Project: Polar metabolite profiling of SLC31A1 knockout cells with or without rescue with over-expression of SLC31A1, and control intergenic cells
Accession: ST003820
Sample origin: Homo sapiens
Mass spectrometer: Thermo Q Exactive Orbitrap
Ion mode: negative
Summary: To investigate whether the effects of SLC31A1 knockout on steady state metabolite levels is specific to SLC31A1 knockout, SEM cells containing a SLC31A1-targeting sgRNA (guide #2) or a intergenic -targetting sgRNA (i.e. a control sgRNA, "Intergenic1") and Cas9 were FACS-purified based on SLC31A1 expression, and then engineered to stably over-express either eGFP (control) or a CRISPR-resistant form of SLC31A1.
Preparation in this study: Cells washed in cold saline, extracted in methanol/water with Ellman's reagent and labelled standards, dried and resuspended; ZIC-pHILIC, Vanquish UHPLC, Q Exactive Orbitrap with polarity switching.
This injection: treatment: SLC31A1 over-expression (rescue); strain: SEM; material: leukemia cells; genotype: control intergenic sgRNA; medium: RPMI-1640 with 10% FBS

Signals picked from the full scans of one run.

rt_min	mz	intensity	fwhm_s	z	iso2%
10.26	194.906	6.8e6	27	-	-
10.28	164.056	9.2e6	19	1	-
10.33	606.075	2.4e7	14	1	5
10.34	147.030	3.7e7	21	1	1
10.34	117.019	8.6e6	13	1	-
10.36	94.981	2.7e7	38	-	-
10.44	145.014	7.1e6	6	-	-
10.44	163.025	7.0e6	13	-	-
10.47	191.020	2.5e7	16	1	1
10.47	129.019	2.1e7	14	-	-
10.47	209.030	4.8e6	14	1	-
10.50	409.043	1.2e7	9	1	3
10.50	391.033	1.0e7	10	1	3
10.50	87.009	7.1e6	13	1	-
10.50	228.944	5.2e6	15	-	-
10.52	75.009	1.2e7	5	-	-
10.55	407.028	3.2e7	13	1	2
10.55	145.014	2.6e7	13	1	1
10.55	425.039	1.5e7	12	1	3
10.55	101.024	1.3e7	13	-	-
10.55	406.032	8.1e6	12	-	-
10.55	111.009	4.0e6	22	-	-
10.57	424.042	3.6e6	12	-	-
10.58	75.009	1.9e7	5	1	-
10.60	423.023	5.5e7	10	1	-
10.60	163.025	3.7e7	13	1	1
10.60	207.015	3.0e7	13	1	1
10.60	422.027	1.4e7	10	-	-
10.60	244.939	1.3e7	13	-	-
10.60	306.940	9.5e6	12	1	2
10.66	75.009	1.6e7	6	-	-
10.68	153.997	3.6e7	16	-	-
10.71	245.971	1.9e7	12	1	5
10.74	105.019	3.0e7	6	-	-
10.74	75.009	7.7e6	6	-	-
10.76	377.017	1.3e7	8	1	3
10.76	395.027	7.0e6	11	1	4
10.79	276.929	1.0e7	24	1	2
10.79	115.004	4.1e6	6	-	-
10.82	96.970	9.9e6	14	-	-
10.84	168.991	5.4e6	8	-	-
10.87	177.004	1.5e7	19	-	-
10.90	363.002	2.6e8	11	1	3
10.90	133.014	9.4e7	11	1	1
10.90	319.011	7.0e7	10	1	3
10.90	362.006	6.3e7	11	-	-
10.90	318.015	1.8e7	8	-	-
10.90	115.004	1.2e7	11	1	-
10.92	275.022	7.2e6	8	1	3
10.94	365.053	1.9e7	10	1	-
10.94	364.057	5.2e6	10	-	-
10.95	179.056	7.4e7	13	1	1
10.95	349.022	1.1e7	13	1	3
10.95	291.017	4.8e6	13	-	-
10.95	161.046	4.2e6	13	1	-
10.95	247.027	4.1e6	10	-	-
11.03	105.019	8.2e7	13	-	-
11.06	153.997	3.6e7	11	-	-
11.08	505.988	9.4e7	12	1	3
11.08	527.958	3.0e7	12	1	14
11.08	128.035	1.9e7	174	-	-
11.08	263.475	1.4e7	12	2	-
11.08	106.996	5.3e6	54	-	-
11.08	426.022	4.9e6	11	1	-
11.08	545.969	4.7e6	13	1	-
11.08	237.025	4.3e6	10	1	-
11.08	516.974	4.2e6	8	2	-
11.08	75.009	4.1e6	45	-	-
11.14	393.012	7.3e7	19	1	3
11.14	392.016	1.8e7	19	-	-
11.14	379.033	3.6e6	16	1	3
11.16	377.017	6.8e6	10	1	3
11.19	135.030	1.9e8	10	1	-
11.19	565.048	1.5e7	12	1	-
11.22	423.023	3.5e8	15	1	4
11.22	422.027	8.1e7	15	-	-
11.22	207.015	3.7e7	19	1	2
11.27	153.997	3.9e7	5	-	-
11.39	276.929	6.7e6	14	1	2
11.43	163.025	6.3e6	24	-	-
11.43	303.083	4.0e6	11	1	2
11.54	261.949	6.2e7	16	1	8
11.62	335.007	1.7e7	11	1	3
11.62	334.010	4.5e6	10	-	-
11.64	237.025	8.2e6	23	1	-
11.64	118.999	2.4e7	11	1	1
11.64	306.940	1.1e7	36	-	-
11.67	106.996	6.8e6	18	-	-
11.75	194.906	7.1e6	23	-	-
11.75	297.912	3.9e6	38	1	6
11.78	153.997	5.3e7	40	-	-
11.78	94.981	2.6e7	37	-	-
11.80	252.983	1.4e7	7	1	3
11.80	330.960	7.1e6	8	1	6
11.80	313.004	5.7e6	14	1	3
11.80	251.987	3.7e6	6	-	-
11.83	365.017	9.9e6	8	1	3
11.85	360.971	7.8e6	11	1	2
11.86	282.993	2.9e7	16	1	3
11.86	281.997	7.1e6	16	-	-
